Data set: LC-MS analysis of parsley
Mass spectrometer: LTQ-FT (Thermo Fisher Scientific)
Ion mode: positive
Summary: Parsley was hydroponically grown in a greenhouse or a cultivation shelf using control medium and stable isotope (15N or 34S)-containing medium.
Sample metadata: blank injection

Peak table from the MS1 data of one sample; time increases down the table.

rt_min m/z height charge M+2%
88.77 266.2327 1.1e4 - -
88.77 581.5905 9.2e3 - -
88.77 526.2015 8.1e3 - -
88.80 581.5992 9.8e3 - -
88.80 526.2093 8.5e3 - -
88.91 736.6628 9.2e3 - -
88.91 613.8911 9.1e3 - -
88.91 480.4361 9.0e3 - -
88.91 690.6233 8.0e3 - -
88.91 442.0064 6.0e3 - -
88.91 849.9906 5.9e3 - -
88.95 480.4408 8.0e3 - -
88.95 552.5047 7.3e3 - -
88.95 1381.2094 7.1e3 - -
88.95 324.2071 7.0e3 - -
88.95 409.2637 4.7e3 - -
89.02 339.3452 5.0e3 - -
89.21 480.4498 6.7e3 - -
89.21 1104.9826 6.6e3 - -
89.21 409.2730 4.8e3 - -
89.24 690.6124 7.1e3 - -
89.32 297.2424 5.1e3 - -
89.32 314.2691 4.7e3 - -
89.35 581.5697 1.1e4 - -
89.35 526.1835 9.5e3 - -
89.35 480.4288 8.2e3 - -
89.35 613.8798 7.8e3 - -
89.35 324.2071 6.6e3 - -
89.35 552.4906 5.3e3 - -
89.43 329.2871 7.6e3 - -
89.54 613.9009 8.6e3 - -
89.54 736.6761 7.6e3 - -
89.54 552.5089 6.4e3 - -
89.54 442.0108 5.3e3 - -
89.57 526.1999 1.1e4 - -
89.57 480.4436 8.3e3 - -
89.57 1381.2250 7.0e3 - -
89.57 850.0035 5.7e3 - -
89.61 1381.1962 8.0e3 - -
89.75 266.2326 1.1e4 - -
